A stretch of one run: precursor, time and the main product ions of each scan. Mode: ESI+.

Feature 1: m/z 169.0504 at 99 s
90.066[2]  98.036[2]  105.033[2]  109.026[4]  109.063[3]  110.903[2]  110.998[2]  111.047[4]  123.030[2]  123.081[4]  124.023[3]  124.077[5]  126.030[7]  137.022[1]  138.038[2]  139.078[1]  140.084[3]  141.053[34]  141.082[2]  142.056[8]  142.095[2]  147.048[2]  151.074[12]  154.027[5]  157.012[2]  157.032[2]  159.989[1]  165.087[1]  169.050[100]

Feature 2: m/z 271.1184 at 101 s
95.049[10]  101.964[7]  112.087[8]  123.048[9]  123.077[10]  128.056[9]  129.053[7]  131.048[10]  139.036[12]  152.072[8]  169.076[10]  171.038[7]  181.137[8]  184.066[7]  190.089[9]  190.240[8]  190.999[7]  192.090[12]  195.102[8]  196.120[14]  202.089[13]  205.987[8]  209.059[14]  212.070[9]  213.076[7]  220.077[8]  226.097[10]  229.118[11]  240.030[8]  245.026[11]  253.147[9]  254.088[8]  264.918[10]  265.095[7]  269.144[7]  271.121[100]

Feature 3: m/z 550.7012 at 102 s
123.043[8]  149.063[6]  171.055[7]  181.047[8]  185.022[7]  187.007[8]  217.027[7]  239.080[7]  256.046[6]  270.082[8]  283.035[6]  291.077[9]  302.093[7]  309.133[7]  326.056[8]  328.033[8]  337.107[100]  337.379[7]  338.108[86]  339.095[9]  341.138[7]  344.174[6]  350.127[6]  354.073[7]  379.148[11]  394.023[9]  407.057[10]  439.053[7]  461.176[12]  463.927[6]  477.124[9]  497.828[6]  502.848[6]  505.290[5]  535.984[5]  548.238[6]

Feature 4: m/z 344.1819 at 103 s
82.065[3]  105.033[35]  119.054[4]  122.099[2]  134.079[3]  139.082[5]  149.058[3]  163.075[100]  164.077[11]  165.015[3]  165.052[3]  166.086[4]  174.114[2]  181.053[3]  184.042[2]  185.081[2]  185.103[3]  205.022[3]  213.093[5]  215.057[3]  219.116[3]  246.149[3]  255.050[4]  277.153[3]  281.178[4]  282.087[4]  295.097[3]  299.077[3]  300.122[3]  301.096[2]  308.676[4]  325.200[5]  327.089[4]  328.235[3]  342.128[3]  344.182[4]

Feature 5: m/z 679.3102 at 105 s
97.021[3]  111.044[4]  113.060[5]  119.067[4]  127.034[3]  135.109[3]  139.076[3]  143.070[34]  144.071[3]  149.059[3]  161.080[6]  167.073[7]  179.091[9]  183.086[3]  185.080[9]  203.089[13]  221.097[11]  225.989[3]  229.039[4]  243.124[11]  248.937[3]  261.135[16]  279.143[19]  330.197[4]  337.105[56]  337.179[4]  338.106[20]  339.114[5]  359.132[5]  365.136[100]  366.134[13]  411.123[3]  420.112[4]  433.121[3]  434.161[4]  521.116[3]

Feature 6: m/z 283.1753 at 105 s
81.073[16]  89.060[100]  90.064[21]  97.060[11]  101.063[11]  105.031[24]  107.073[11]  115.034[13]  133.086[92]  149.058[68]  149.130[10]  165.107[16]  177.094[13]  177.114[26]  181.024[11]  196.084[10]  200.987[11]  202.029[14]  208.086[13]  215.021[11]  217.035[13]  221.145[10]  222.069[9]  231.059[9]  233.033[10]  235.055[11]  241.081[10]  244.923[21]  249.127[12]  250.063[12]  256.939[10]  258.917[10]  265.938[10]  266.067[11]  269.078[20]  281.142[9]

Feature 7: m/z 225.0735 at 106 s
83.050[5]  121.085[6]  124.075[11]  127.071[8]  135.116[5]  147.047[9]  150.076[9]  150.984[6]  161.972[7]  163.025[11]  165.088[8]  165.121[6]  170.050[8]  179.068[7]  182.951[10]  186.047[10]  192.139[7]  195.998[7]  198.050[12]  201.034[10]  207.153[6]  218.934[6]  225.073[100]

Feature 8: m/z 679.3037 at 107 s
85.026[5]  97.028[4]  101.058[4]  113.062[5]  119.068[7]  127.036[5]  143.070[100]  144.074[8]  145.075[5]  149.064[8]  161.079[14]  167.080[5]  179.094[5]  184.930[3]  185.082[21]  203.088[7]  215.150[4]  218.183[3]  221.100[14]  243.077[3]  243.123[10]  261.131[13]  279.145[32]  280.149[10]  317.125[4]  337.106[62]  337.197[8]  338.108[14]  339.108[4]  362.140[4]  365.136[91]  366.141[18]  383.153[6]  384.150[3]  422.935[3]  433.207[3]

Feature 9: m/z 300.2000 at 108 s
87.042[5]  89.059[15]  99.040[3]  107.090[5]  113.056[4]  115.078[4]  116.075[4]  133.084[14]  138.103[4]  152.106[5]  158.100[4]  165.056[4]  165.089[4]  169.098[5]  171.057[4]  174.113[3]  177.114[7]  184.040[4]  186.063[3]  195.119[9]  197.010[4]  198.070[3]  199.062[3]  212.047[5]  228.005[4]  229.080[5]  237.033[4]  246.105[5]  263.125[4]  273.034[4]  281.133[7]  281.197[5]  283.083[5]  283.176[100]  284.166[8]  284.180[8]

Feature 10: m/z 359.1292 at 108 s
99.079[11]  105.030[9]  152.061[11]  158.095[9]  163.074[87]  164.078[22]  176.035[10]  181.020[13]  181.050[11]  182.050[12]  183.062[14]  187.113[9]  193.131[11]  196.125[12]  196.973[9]  197.072[9]  202.109[9]  207.113[10]  217.038[11]  218.022[22]  218.045[15]  235.047[39]  243.130[16]  261.075[12]  267.124[14]  267.172[11]  269.103[19]  271.094[12]  278.100[9]  279.105[9]  297.142[10]  313.147[21]  321.110[11]  357.134[17]  357.164[10]  359.131[100]

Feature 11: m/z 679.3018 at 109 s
97.024[3]  101.060[5]  110.071[3]  119.073[9]  121.066[3]  127.039[3]  127.076[4]  143.070[92]  144.075[13]  145.047[5]  161.078[4]  167.070[5]  179.092[5]  181.099[3]  185.082[17]  203.093[5]  221.105[14]  261.133[5]  279.145[23]  280.144[6]  317.062[3]  326.059[3]  336.396[3]  337.107[58]  338.103[5]  339.131[3]  365.134[100]  366.045[3]  366.084[3]  366.140[19]  367.140[4]  383.154[4]  392.004[3]  469.683[3]  499.237[3]  514.142[4]

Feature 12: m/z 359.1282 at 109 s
99.990[12]  105.036[22]  110.095[9]  117.075[8]  133.059[18]  139.069[11]  156.060[13]  163.076[100]  164.073[8]  166.999[12]  169.065[12]  177.005[10]  191.001[11]  199.033[9]  201.015[11]  210.065[9]  211.084[16]  217.025[8]  220.060[11]  221.102[10]  231.154[10]  235.055[12]  239.023[9]  239.067[13]  251.143[12]  253.033[11]  258.063[9]  269.100[21]  269.150[10]  275.082[19]  298.069[9]  314.149[8]  342.188[14]  357.120[12]  357.203[14]  359.131[83]

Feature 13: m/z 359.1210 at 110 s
87.101[5]  105.034[8]  116.030[6]  122.095[6]  132.066[7]  144.136[5]  149.053[5]  159.048[7]  163.076[100]  164.981[5]  165.064[8]  173.041[6]  181.077[6]  185.163[6]  199.028[7]  205.040[5]  217.040[9]  221.099[6]  229.042[5]  231.167[6]  235.045[7]  243.134[13]  254.992[9]  263.041[5]  265.119[5]  269.099[5]  284.182[6]  311.109[6]  312.159[5]  313.087[9]  316.116[5]  325.109[7]  343.214[6]  344.248[6]  350.121[16]  357.111[8]

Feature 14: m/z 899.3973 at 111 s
85.027[8]  97.030[13]  113.060[17]  143.071[100]  144.071[13]  145.048[16]  155.068[32]  167.067[11]  173.079[24]  185.081[95]  186.081[11]  203.091[47]  204.102[18]  221.102[71]  221.160[8]  222.104[13]  243.125[10]  269.101[10]  279.142[81]  281.151[11]  290.103[8]  329.063[8]  383.152[16]  396.906[11]  405.031[8]  428.139[9]  441.203[67]  469.170[16]  495.136[12]  496.049[9]  499.247[21]  517.149[9]  586.253[9]  742.292[14]  822.303[9]  854.166[10]

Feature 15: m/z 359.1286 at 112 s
84.076[4]  103.040[6]  105.032[16]  116.072[4]  118.084[5]  127.040[6]  132.045[5]  138.025[6]  160.063[4]  163.075[89]  167.068[4]  168.058[9]  181.044[10]  187.027[5]  191.070[6]  196.074[5]  197.099[5]  210.066[5]  222.094[5]  227.102[5]  229.067[6]  241.145[6]  249.079[4]  256.001[4]  260.091[6]  269.074[6]  269.096[7]  270.091[5]  277.094[4]  304.243[5]  335.110[4]  337.082[6]  342.207[6]  349.184[5]  350.119[14]  359.129[100]

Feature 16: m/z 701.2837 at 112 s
105.030[6]  143.068[5]  170.014[4]  173.095[5]  185.059[5]  225.109[6]  251.062[4]  258.980[5]  277.211[7]  285.142[4]  298.159[4]  321.143[5]  323.045[7]  330.052[4]  337.073[4]  337.108[6]  360.131[7]  361.142[4]  365.105[6]  371.145[4]  382.125[5]  388.404[5]  423.146[6]  457.053[5]  469.203[5]  506.149[4]  518.182[5]  577.163[4]  581.243[6]  584.014[5]  641.175[6]  683.275[9]  685.274[4]  686.327[5]  698.798[4]  701.287[100]

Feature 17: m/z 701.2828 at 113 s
161.013[4]  163.077[3]  183.083[4]  221.102[5]  226.077[3]  227.083[4]  239.041[5]  241.039[4]  258.077[5]  279.149[6]  309.205[4]  323.131[3]  342.171[4]  355.035[4]  368.092[5]  370.928[4]  377.036[4]  389.039[7]  399.207[4]  402.053[4]  408.061[7]  423.137[4]  429.008[4]  453.160[5]  463.131[4]  486.106[6]  521.220[8]  533.678[5]  542.037[4]  604.215[4]  641.271[8]  670.231[4]  683.279[5]  691.181[5]  698.769[5]  701.283[100]

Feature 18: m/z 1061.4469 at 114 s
85.028[10]  113.062[17]  143.070[100]  144.068[8]  145.048[10]  151.069[7]  161.079[20]  185.080[51]  203.091[65]  221.105[68]  243.122[10]  261.141[9]  279.144[97]  314.065[7]  325.116[16]  327.102[6]  379.129[6]  383.158[28]  401.149[8]  414.111[6]  441.145[9]  441.193[27]  442.230[6]  455.166[7]  499.245[20]  505.181[6]  521.178[6]  545.219[9]  563.453[7]  603.240[12]  607.176[7]  659.186[7]  661.290[7]  712.259[6]  823.350[7]  1026.209[6]

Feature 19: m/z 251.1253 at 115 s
84.072[10]  105.034[17]  125.098[9]  128.986[8]  129.101[7]  131.002[14]  131.048[8]  132.998[11]  141.067[6]  143.102[8]  151.109[8]  158.069[6]  172.066[9]  180.054[8]  181.073[9]  182.052[8]  182.111[6]  187.073[6]  195.060[10]  206.107[8]  206.153[10]  207.124[7]  235.101[7]  243.111[8]  249.104[10]  251.123[100]

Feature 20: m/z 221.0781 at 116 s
93.024[4]  105.034[16]  108.917[5]  119.077[6]  121.067[4]  123.085[6]  125.097[7]  128.986[5]  132.047[10]  135.080[4]  143.065[4]  148.080[7]  151.039[6]  155.976[6]  156.024[6]  164.074[7]  166.041[4]  173.942[6]  181.984[7]  189.039[5]  194.960[5]  196.993[6]  198.102[4]  199.048[7]  203.090[4]  204.974[7]  210.916[3]  212.093[5]  216.991[5]  221.080[100]

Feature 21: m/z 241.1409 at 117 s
98.974[10]  100.075[8]  109.066[9]  113.037[8]  116.068[9]  121.064[6]  123.042[7]  133.087[10]  135.084[7]  137.099[13]  143.002[10]  148.078[7]  151.117[8]  163.053[6]  164.077[14]  177.128[9]  179.032[6]  179.107[8]  180.085[8]  183.007[6]  195.154[6]  199.047[13]  210.045[8]  215.057[7]  217.101[5]  218.040[8]  221.127[7]  223.095[19]  223.141[7]  226.101[8]  234.055[6]  237.049[11]  239.088[13]  241.139[100]

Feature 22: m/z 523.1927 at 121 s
209.081[10]  337.104[100]  338.110[19]  433.123[2]  499.007[2]

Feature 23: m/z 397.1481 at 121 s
96.081[7]  124.076[6]  128.068[5]  137.015[5]  149.056[6]  164.970[6]  168.090[7]  183.033[5]  204.075[6]  208.982[6]  209.076[100]  209.120[5]  210.040[5]  210.082[11]  216.107[6]  229.099[5]  234.048[6]  240.095[7]  240.120[5]  243.108[5]  270.026[6]  291.031[6]  304.100[6]  307.127[9]  308.098[9]  326.031[7]  337.102[9]  337.160[7]  349.128[6]  352.129[6]  373.008[7]  382.127[7]  388.708[6]  395.151[7]  395.185[10]  397.150[90]

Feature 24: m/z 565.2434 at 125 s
99.064[3]  101.020[3]  117.079[4]  139.033[2]  165.042[3]  167.068[5]  177.096[2]  185.086[2]  187.086[3]  195.069[2]  208.081[3]  209.079[2]  233.075[2]  251.126[100]  252.129[19]  265.109[3]  268.152[2]  273.042[5]  288.192[3]  304.153[3]  317.042[3]  317.089[6]  318.801[2]  337.100[14]  338.105[3]  366.135[2]  385.179[3]  397.165[3]  407.197[2]  423.146[3]  449.141[4]  468.137[2]  473.143[2]  486.660[3]  550.179[2]  563.124[5]

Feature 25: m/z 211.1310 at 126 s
81.072[4]  99.046[11]  105.034[36]  107.046[4]  109.064[4]  112.047[4]  121.076[3]  129.072[5]  132.077[3]  133.102[10]  135.063[7]  137.061[4]  137.090[4]  139.035[4]  142.047[6]  143.996[5]  149.059[100]  150.067[12]  151.113[5]  158.923[6]  164.146[3]  168.105[5]  169.121[16]  178.126[6]  180.081[7]  191.989[6]  192.073[5]  193.137[5]  194.079[4]  201.096[4]

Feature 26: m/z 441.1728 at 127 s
85.027[4]  86.099[5]  110.071[3]  123.042[3]  125.026[4]  136.077[3]  142.084[3]  144.075[5]  151.078[4]  161.085[6]  167.063[5]  178.083[3]  185.080[5]  221.080[3]  233.082[9]  247.098[3]  278.059[3]  279.123[4]  281.027[4]  281.142[4]  282.066[4]  283.084[4]  313.108[5]  330.094[4]  345.198[4]  348.097[4]  351.103[6]  355.091[3]  389.093[4]  397.103[4]  410.046[3]  421.175[3]  426.185[3]  438.216[5]  439.222[3]  441.175[100]

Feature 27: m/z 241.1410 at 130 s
81.034[5]  91.054[4]  100.076[5]  105.042[5]  117.088[6]  120.087[5]  126.079[5]  134.057[5]  137.095[6]  138.062[4]  141.056[8]  143.094[5]  153.035[4]  153.091[8]  159.113[5]  165.121[8]  167.073[4]  174.142[5]  182.119[7]  182.919[5]  183.079[5]  186.989[5]  195.103[5]  201.044[6]  205.095[5]  206.129[4]  207.110[12]  207.136[6]  208.033[4]  208.090[7]  217.072[4]  222.070[4]  233.091[6]  234.916[6]  236.974[5]  241.138[100]

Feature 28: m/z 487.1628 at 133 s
115.082[3]  123.076[2]  150.977[2]  175.227[2]  183.066[5]  188.079[3]  188.100[2]  191.065[3]  200.927[2]  209.079[53]  210.080[5]  245.057[3]  246.154[2]  261.063[3]  261.112[3]  267.159[3]  274.123[3]  278.119[2]  283.159[3]  290.110[2]  291.139[2]  297.090[2]  297.123[3]  298.126[3]  299.143[4]  301.073[100]  301.174[3]  302.072[14]  303.070[6]  306.119[2]  319.085[3]  329.102[2]  356.187[2]  423.153[2]  443.132[2]  485.232[3]

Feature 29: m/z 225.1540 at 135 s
105.028[10]  106.037[10]  110.061[8]  111.077[12]  113.096[9]  117.041[20]  119.000[10]  123.090[14]  126.022[17]  126.092[11]  137.097[11]  159.070[21]  163.022[15]  165.088[18]  165.137[12]  169.077[15]  170.059[11]  173.059[12]  179.158[11]  180.108[14]  180.160[21]  181.045[13]  181.085[25]  187.025[10]  189.098[11]  193.022[10]  197.018[11]  199.065[15]  200.067[8]  201.043[15]  207.101[38]  207.148[100]  207.187[11]  208.145[12]  210.065[17]  221.098[16]

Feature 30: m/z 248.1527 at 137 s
84.081[7]  112.113[22]  119.049[23]  121.100[7]  129.068[8]  130.124[7]  143.003[9]  152.067[8]  155.115[36]  159.103[9]  167.106[8]  168.061[7]  181.068[7]  182.132[7]  186.083[8]  187.058[7]  190.021[8]  197.055[8]  197.103[8]  207.078[12]  215.025[10]  217.054[10]  217.753[7]  225.090[82]  226.062[18]  226.097[25]  227.125[9]  227.154[20]  229.077[8]  229.117[7]  229.203[19]  230.177[14]  230.205[8]  231.138[8]  241.142[7]  248.153[100]

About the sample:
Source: Homo sapiens
Mass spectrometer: maXis
Study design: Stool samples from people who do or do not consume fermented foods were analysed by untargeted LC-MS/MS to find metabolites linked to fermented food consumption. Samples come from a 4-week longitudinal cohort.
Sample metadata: material: feces
Title: Danone fermentation study
Accession: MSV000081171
